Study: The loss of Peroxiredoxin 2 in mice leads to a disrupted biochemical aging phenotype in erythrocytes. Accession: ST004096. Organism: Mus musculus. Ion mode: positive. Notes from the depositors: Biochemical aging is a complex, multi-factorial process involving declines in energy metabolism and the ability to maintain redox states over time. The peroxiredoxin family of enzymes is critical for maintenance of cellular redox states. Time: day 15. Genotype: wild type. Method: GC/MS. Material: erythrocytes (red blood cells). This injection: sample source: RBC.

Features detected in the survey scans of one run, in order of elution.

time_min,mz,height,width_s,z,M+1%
12.14,206.2,8.2e4,3,-,-
12.14,76.8,6.8e4,3,-,-
12.14,146.7,1.8e5,2,-,-
12.15,69.0,1.1e5,2,-,-
12.15,133.0,1.1e5,4,-,-
12.15,116.2,1.1e5,2,-,-
12.15,67.2,7.5e4,2,-,-
12.16,128.8,2.4e5,2,-,-
12.16,131.1,2.0e5,2,-,-
12.16,340.5,1.8e5,1,-,-
12.16,97.2,1.8e5,1,-,-
12.16,57.2,1.8e5,1,-,-
12.16,69.4,1.3e5,1,-,-
12.16,201.2,1.0e5,1,-,-
12.16,70.2,8.7e4,1,-,-
12.16,115.3,8.7e4,2,-,-
12.16,58.1,8.1e4,1,-,-
12.16,83.1,8.0e4,1,-,-
12.16,56.2,7.2e4,1,-,-
12.16,143.9,6.9e4,1,-,-
12.16,71.1,1.3e5,1,-,-
12.16,128.2,8.3e4,1,-,-
12.16,92.9,8.0e4,1,-,-
12.16,143.1,6.7e4,1,-,-
12.17,208.1,1.6e5,4,-,-
12.20,77.4,7.4e4,2,-,-
12.20,74.1,7.3e4,1,-,-
12.22,146.3,6.4e4,2,-,-
12.22,341.1,5.9e4,2,-,-
12.25,209.1,9.5e4,2,-,-
12.25,77.0,7.5e4,2,-,-
12.25,193.1,6.3e4,2,-,-
12.27,146.7,1.1e5,2,-,-
12.28,96.2,8.3e4,2,-,-
12.29,177.1,6.2e4,2,-,-
12.30,74.0,6.5e4,3,-,-
12.31,55.0,8.5e4,1,-,-
12.31,206.8,2.6e5,2,-,-
12.31,115.0,6.0e4,1,-,-
12.33,93.0,6.7e4,2,-,-
12.34,299.2,7.9e4,2,-,-
12.34,74.2,7.4e4,3,-,-
12.34,132.7,6.0e4,6,-,-
12.35,280.6,7.8e4,2,-,-
12.36,205.2,1.2e5,1,-,-
12.36,204.3,1.1e5,2,-,-
12.37,209.3,6.1e4,2,-,-
12.38,95.1,6.1e4,2,-,-
12.39,147.3,2.0e5,2,-,-
12.39,206.5,9.6e4,2,-,-
12.40,311.3,5.9e4,1,-,-
12.41,95.9,8.2e4,2,-,-
12.41,129.3,6.5e4,2,-,-
12.41,90.0,1.2e5,1,-,-
12.41,117.2,8.1e4,1,-,-
12.41,77.3,8.0e4,2,-,-
12.41,104.1,2.2e5,1,-,-
12.41,71.0,2.0e5,2,-,-
12.41,69.1,1.7e5,1,-,-
12.41,65.1,1.5e5,1,-,-
12.41,56.1,1.5e5,2,-,-
12.41,119.1,1.2e5,1,-,-
12.41,78.1,1.1e5,1,-,-
12.41,106.1,1.1e5,1,-,-
12.41,85.2,1.0e5,1,-,-
12.41,301.2,9.3e4,1,-,-
12.41,70.2,8.7e4,1,-,-
12.41,300.4,8.3e4,1,-,-
12.41,120.2,8.1e4,1,-,-
12.41,134.2,8.0e4,2,-,-
12.41,132.2,6.2e4,2,-,-
12.42,55.1,2.6e5,1,-,-
12.42,148.1,1.0e5,5,-,-
12.42,95.1,7.1e4,1,-,-
12.42,68.0,6.3e4,1,-,-
12.42,89.1,6.1e4,2,-,-
12.43,72.1,8.7e4,3,-,-
12.43,146.4,7.1e4,3,-,-
12.44,133.1,6.5e4,2,-,-
12.45,208.2,1.3e5,2,-,-
12.46,72.4,8.4e4,2,-,-
12.47,221.1,7.5e4,1,-,-
12.48,95.9,6.2e4,2,-,-
12.49,96.3,6.9e4,1,-,-
12.50,280.7,1.1e5,2,-,-
12.50,77.2,6.4e4,4,-,-
12.50,315.2,5.9e4,2,-,-
12.51,148.1,9.0e4,2,-,-
12.51,205.4,9.0e4,2,-,-
12.51,74.1,8.3e4,2,-,-
12.51,204.0,7.1e4,2,-,-
12.52,204.3,1.0e5,2,-,-
12.52,217.3,6.9e4,1,-,-
12.53,193.3,6.3e4,1,-,-
12.54,206.4,9.9e4,4,-,-
12.57,83.2,8.7e4,1,-,-
12.57,70.1,7.6e4,1,-,-
12.57,282.2,7.4e4,2,-,-
12.58,69.1,1.4e5,1,-,-
12.58,56.1,1.3e5,1,-,-
12.58,57.1,1.2e5,1,-,-
12.58,111.1,1.0e5,1,-,-
12.58,221.3,6.0e4,3,-,-
12.58,95.5,7.5e4,1,-,-
12.58,97.4,6.1e4,2,-,-
12.59,95.1,7.8e4,2,-,-
12.59,149.2,8.8e4,2,-,-
12.59,80.1,1.9e5,1,-,-
12.59,93.1,1.9e5,1,-,-
12.59,117.0,1.8e5,1,-,-
12.59,55.1,1.6e5,2,-,-
12.59,129.1,1.5e5,1,-,-
12.59,119.1,1.4e5,1,-,-
12.59,105.2,1.3e5,2,-,-
12.59,74.1,9.8e4,1,-,-
12.59,81.1,8.3e4,1,-,-
12.59,66.2,7.3e4,3,-,-
12.59,267.2,6.7e4,2,-,-
12.59,177.2,6.3e4,1,-,-
12.59,97.0,6.1e4,3,-,-
12.60,79.1,1.8e5,1,-,-
12.60,91.1,1.6e5,2,-,-
12.60,67.1,1.4e5,1,-,-
12.60,77.1,1.1e5,2,-,-
12.60,106.1,1.1e5,1,-,-
12.60,128.8,8.1e4,1,-,-
12.60,78.1,8.0e4,1,-,-
12.60,191.1,7.8e4,4,-,-
12.60,131.3,7.3e4,1,-,-
12.60,71.0,6.7e4,1,-,-
12.60,118.3,6.1e4,2,-,-
12.60,94.1,6.0e4,1,-,-
12.60,299.1,9.6e4,2,-,-
12.60,96.1,8.9e4,3,-,-
12.60,76.6,8.7e4,2,-,-
12.61,71.9,8.7e4,2,-,-
12.61,298.9,7.2e4,3,-,-
12.62,146.7,1.5e5,2,-,-
12.63,258.3,9.1e4,2,-,-
12.64,283.1,5.9e4,2,-,-
12.65,148.1,9.6e4,2,-,-
12.65,55.1,9.2e4,2,-,-
12.66,56.1,8.5e4,1,-,-
12.66,205.9,8.0e4,1,-,-
12.66,133.1,1.0e5,4,-,-
12.66,69.1,7.4e4,2,-,-
12.67,318.2,6.2e4,1,-,-
12.68,355.2,7.8e4,1,-,-
12.69,191.0,1.1e5,2,-,-
12.70,282.2,7.3e4,3,-,-
12.70,283.0,6.2e4,2,-,-
12.71,96.8,7.4e4,1,-,-
12.71,315.1,1.0e5,2,1,21
12.71,318.3,8.2e4,1,1,34
12.71,206.3,7.5e4,3,-,-
12.71,77.0,6.8e4,4,-,-
12.71,267.1,6.4e4,1,-,-
12.72,317.7,1.2e5,1,-,-
12.72,74.3,1.2e5,2,-,-
12.72,299.2,1.2e5,4,-,-
12.72,217.2,7.0e4,1,-,-
12.72,148.1,7.2e4,2,-,-
12.74,133.1,1.0e5,2,-,-
12.74,205.3,9.1e4,2,-,-
12.74,74.7,8.5e4,2,-,-
12.74,193.0,7.3e4,1,-,-
12.75,117.0,6.1e4,2,-,-
12.75,91.1,6.0e4,2,-,-
12.77,206.3,1.0e5,5,-,-
12.77,193.1,8.9e4,2,-,-
12.78,299.2,1.1e5,2,-,-
12.79,146.9,2.0e5,1,-,-
12.81,191.1,1.2e5,2,-,-
12.81,96.3,7.2e4,2,-,-
12.82,148.2,7.3e4,4,-,-
12.83,299.1,1.4e5,6,1,17
12.83,69.1,7.3e4,2,-,-
12.84,77.2,7.0e4,2,-,-
12.85,283.1,7.0e4,1,1,23
12.85,96.0,7.0e4,1,-,-
12.86,74.2,1.0e5,1,-,-
12.86,69.1,9.3e4,1,-,-
12.88,267.1,7.2e4,2,-,-
12.89,209.1,9.7e4,3,1,14
12.89,341.1,9.1e4,3,1,27
12.89,205.2,7.1e4,2,-,-
12.89,221.1,1.0e5,2,1,21
12.89,72.1,6.8e4,4,-,-
12.89,148.1,9.2e4,3,-,-
12.89,146.5,8.7e4,4,-,-
12.89,55.1,8.2e4,2,-,-
12.90,67.2,6.5e4,1,-,-
12.91,206.5,1.4e5,2,-,-
12.91,133.0,1.0e5,2,-,-
12.93,133.1,1.0e5,3,-,-
12.94,340.6,6.3e4,2,-,-
12.96,298.9,7.8e4,2,-,-
12.98,283.2,7.4e4,1,-,-
12.99,299.1,1.0e5,1,-,-
13.00,206.3,1.8e5,1,-,-
